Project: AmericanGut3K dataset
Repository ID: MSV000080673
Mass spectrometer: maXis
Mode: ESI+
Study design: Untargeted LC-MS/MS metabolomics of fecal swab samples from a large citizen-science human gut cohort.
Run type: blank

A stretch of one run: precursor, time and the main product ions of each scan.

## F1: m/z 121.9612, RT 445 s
M/Z,height (%)
90.9405,4.7
99.9240,2.8
99.9527,9.0
109.9428,3.7
113.9617,29.8
121.9649,100.0

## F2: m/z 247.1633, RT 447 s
M/Z,height (%)
124.0860,100.0
125.0918,12.4
130.9989,8.5
148.0908,8.5
156.9848,6.6
188.0921,9.4
189.1172,13.6
204.1403,7.6
205.1076,4.8
206.1145,7.3
235.8836,7.3
247.1651,34.1

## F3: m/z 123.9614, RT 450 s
M/Z,height (%)
79.0534,17.6
82.9406,11.7
83.0615,16.0
99.9467,18.6
106.0283,11.7
113.9675,74.5
123.9650,100.0

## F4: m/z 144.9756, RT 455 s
M/Z,height (%)
121.9658,100.0
123.9643,2.1
131.9616,51.9
132.9643,2.1

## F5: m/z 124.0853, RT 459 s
M/Z,height (%)
83.0653,9.8
90.9446,5.6
99.9476,9.0
113.9638,18.0
124.0859,100.0

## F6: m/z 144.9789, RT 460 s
M/Z,height (%)
121.9658,100.0
123.9622,2.0
131.9612,51.3
144.9818,39.2

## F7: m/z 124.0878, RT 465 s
M/Z,height (%)
99.9446,8.1
113.9639,5.2
116.9725,7.3
124.0873,100.0

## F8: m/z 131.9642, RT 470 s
M/Z,height (%)
86.0956,19.5
90.8944,6.6
98.9493,7.2
121.8926,7.8
121.9645,100.0
122.1146,6.6
122.9726,8.7
131.9618,79.9

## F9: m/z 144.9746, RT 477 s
M/Z,height (%)
121.9660,100.0
131.9611,47.9
133.9612,2.2

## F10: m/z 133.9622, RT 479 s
M/Z,height (%)
89.0616,13.9
123.9640,100.0
124.9644,3.7
133.9591,22.2

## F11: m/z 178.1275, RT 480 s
M/Z,height (%)
91.0532,55.4
119.0478,100.0
151.0703,29.8
161.0918,24.5

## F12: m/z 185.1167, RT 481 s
M/Z,height (%)
125.9580,8.2
129.0665,8.2
137.9604,9.7
156.8922,11.7
185.1167,100.0

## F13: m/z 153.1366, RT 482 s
M/Z,height (%)
94.0318,6.9
124.0865,6.9
153.1387,100.0

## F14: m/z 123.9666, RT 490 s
M/Z,height (%)
83.0607,17.9
121.9664,12.1
123.9646,100.0

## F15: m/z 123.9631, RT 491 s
M/Z,height (%)
83.0577,5.7
113.9172,7.3
113.9560,9.1
123.9631,100.0

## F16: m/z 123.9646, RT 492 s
M/Z,height (%)
99.9483,10.8
121.9621,6.5
123.9636,100.0

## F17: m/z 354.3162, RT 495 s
M/Z,height (%)
75.0248,14.4
77.0060,23.9
89.0422,5.4
93.0361,7.1
99.0629,13.0
101.0888,5.7
113.0776,25.0
114.0842,8.2
115.0684,10.1
115.9651,6.0
117.0724,16.3
145.1062,7.6
147.0823,6.5
155.1272,6.5
163.1160,8.7
177.1145,8.7
179.1824,7.6
195.1789,5.4
195.2117,7.6
200.8593,5.7
206.9910,5.7
264.1354,6.5
267.2369,7.3
295.2903,9.2
313.2982,47.0
314.2999,6.5
315.3067,14.4
319.2875,6.2
330.8193,6.8
331.3065,100.0
332.2979,24.5
333.2903,10.9
334.7871,7.6
336.2175,6.0
352.3030,7.9
354.3203,77.2

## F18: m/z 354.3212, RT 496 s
M/Z,height (%)
77.0040,4.6
79.0197,6.1
83.0296,7.0
95.0137,5.5
99.0632,4.4
101.0432,11.4
113.0721,5.7
117.0771,5.7
123.1181,8.8
129.0751,14.0
131.0757,3.9
167.1766,7.2
172.1339,5.7
219.1063,7.4
241.0728,5.3
253.1058,6.3
275.2348,4.6
294.2400,3.9
295.2754,7.7
313.2949,26.5
314.2899,14.4
318.2841,4.2
318.9490,5.3
319.2680,4.6
319.3120,5.2
331.3012,100.0
331.7728,5.2
331.9153,5.0
332.3055,28.4
333.3044,7.2
334.1588,4.8
335.7115,3.9
336.3069,4.1
349.3095,4.2
352.3626,4.1
354.3203,68.5

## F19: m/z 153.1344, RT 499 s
M/Z,height (%)
125.0833,71.4
128.1085,60.7
147.9542,100.0

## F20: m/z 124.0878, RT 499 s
M/Z,height (%)
75.2766,2.4
124.0866,100.0

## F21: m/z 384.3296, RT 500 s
M/Z,height (%)
95.0838,5.0
119.0856,4.2
124.0530,4.5
131.9578,2.7
191.1857,5.2
203.1010,3.7
210.1183,5.3
211.1689,3.1
237.2145,2.7
247.2491,3.4
276.2340,4.7
280.2617,2.5
338.3426,24.5
339.3430,4.6
340.8130,2.8
340.8653,3.6
382.3244,3.6
382.3839,2.7
384.3290,100.0

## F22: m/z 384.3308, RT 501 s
M/Z,height (%)
82.0723,2.8
117.0798,3.3
121.0646,3.1
121.1023,3.5
123.1097,2.4
139.1077,1.9
155.0696,1.9
205.1879,2.1
207.0722,2.3
213.0565,2.0
219.0853,2.0
223.0889,2.4
296.2816,1.9
302.8204,2.3
307.3006,2.8
321.8156,1.8
329.2130,2.0
338.3471,5.7
339.3526,4.2
340.8683,2.5
345.3421,2.0
350.2930,1.9
362.7883,2.6
366.3488,2.0
382.3054,1.6
382.3402,1.6
382.3875,2.0
384.3298,100.0

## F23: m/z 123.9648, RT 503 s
M/Z,height (%)
83.0597,8.9
107.0854,2.4
113.9635,2.1
121.9646,2.6
123.9638,100.0

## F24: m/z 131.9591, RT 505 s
M/Z,height (%)
80.9403,3.3
86.0988,10.1
121.9660,100.0
123.9613,2.5
131.9611,37.6

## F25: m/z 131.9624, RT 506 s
M/Z,height (%)
86.0963,19.3
89.0028,4.0
100.0108,3.0
111.0230,3.5
121.9348,4.3
121.9650,100.0
128.9639,5.8
131.9616,62.7

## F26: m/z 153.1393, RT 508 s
M/Z,height (%)
125.1110,4.3
130.9663,2.5
142.9720,2.8
153.1387,100.0

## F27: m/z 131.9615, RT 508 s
M/Z,height (%)
78.8839,2.1
86.0958,11.6
121.9655,100.0
122.9667,4.0
123.9635,2.1
131.9616,45.5

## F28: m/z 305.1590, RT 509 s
M/Z,height (%)
135.1170,8.4
149.1332,5.9
162.9114,5.9
177.0868,7.1
203.8785,9.3
289.1163,6.2
303.1391,13.6
305.1578,100.0

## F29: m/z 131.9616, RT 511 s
M/Z,height (%)
86.0967,10.9
121.9272,4.0
121.9654,100.0
131.9622,36.1

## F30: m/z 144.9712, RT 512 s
M/Z,height (%)
121.9658,100.0
123.9647,3.5
131.9617,50.0

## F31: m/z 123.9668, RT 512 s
M/Z,height (%)
99.9471,2.2
102.9601,3.0
105.9538,3.2
107.0605,3.7
123.9643,100.0

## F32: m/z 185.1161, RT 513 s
M/Z,height (%)
121.9681,5.7
138.9654,6.6
143.1284,8.8
143.9580,10.9
156.9734,7.9
167.1047,11.8
171.9332,7.9
178.9600,6.3
185.1142,100.0

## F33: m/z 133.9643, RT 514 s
M/Z,height (%)
89.0607,6.7
105.9543,4.7
121.9677,2.6
122.9692,2.4
123.9641,100.0
124.9645,2.1
131.9637,2.9

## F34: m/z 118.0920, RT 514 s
M/Z,height (%)
78.0031,38.8
80.9302,71.4
98.9506,100.0

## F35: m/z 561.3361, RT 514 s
M/Z,height (%)
101.0927,8.5
137.1023,5.7
148.9375,6.6
166.0950,6.0
168.0572,7.3
175.1273,6.3
190.8910,7.9
213.0577,7.9
217.1529,6.6
247.0643,6.3
273.9331,9.8
281.2068,6.0
281.3099,10.1
282.2752,13.6
296.9839,8.5
297.7921,6.9
299.3059,14.5
310.3210,24.3
320.1547,6.6
349.2543,8.2
365.1517,8.2
370.0567,9.1
394.3368,11.4
420.7044,6.9
428.2582,5.7
435.7096,9.5
438.0974,6.3
457.2766,7.3
462.8943,6.3
541.3990,6.6
545.4763,6.9
556.9044,9.1
558.3521,13.6
559.3723,44.5
559.5137,14.5
561.3322,100.0

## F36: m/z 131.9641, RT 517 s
M/Z,height (%)
78.9989,2.0
86.0958,12.2
103.9594,2.4
121.8438,2.6
121.9658,100.0
122.9706,4.3
131.9608,40.3

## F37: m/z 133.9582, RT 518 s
M/Z,height (%)
79.0527,3.8
122.9689,4.9
123.9632,100.0
133.9602,53.2

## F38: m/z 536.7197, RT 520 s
M/Z,height (%)
85.1006,13.6
87.0476,19.2
89.0628,12.9
101.0614,11.8
111.9980,15.7
115.0727,9.8
117.0905,63.4
123.0778,10.1
150.0414,10.8
164.9065,11.2
166.1295,21.3
175.1330,21.9
177.1193,12.2
215.1435,21.9
233.1772,12.9
244.1785,20.9
245.1550,18.8
246.8241,12.9
268.0013,10.1
273.1039,10.1
273.1876,23.3
281.3010,22.6
282.2787,100.0
291.2122,18.1
299.3045,40.4
301.0723,13.2
307.1112,9.8
311.3022,16.7
334.2054,10.1
338.0641,11.2
371.2387,11.2
426.7937,9.8
428.2949,9.8
474.9640,11.5
489.8271,9.8
523.2772,10.1

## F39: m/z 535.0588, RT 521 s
M/Z,height (%)
113.1297,6.6
117.0872,13.7
127.9718,9.1
132.9932,6.0
140.9669,6.0
155.0620,7.4
185.1164,5.7
190.9025,7.7
196.1390,8.5
233.1706,5.7
244.1731,9.1
251.0868,7.1
276.0855,6.8
281.3011,6.3
282.2788,100.0
283.2809,11.1
299.3161,12.2
307.2569,6.3
318.7917,7.7
324.9927,8.5
359.2925,6.0
361.0389,6.0
364.7940,5.7
365.1794,6.3
371.1031,14.2
390.2518,11.4
455.2921,11.4
487.2285,9.1
487.8057,6.0
489.7965,7.4
496.9736,7.1
518.3223,10.5
532.2847,6.6
532.3214,8.3
533.3234,8.5
533.3627,12.8

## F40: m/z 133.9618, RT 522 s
M/Z,height (%)
88.0789,2.9
121.9732,6.9
122.9705,4.9
123.9398,3.3
123.9629,100.0
131.9627,5.7
133.9609,36.2
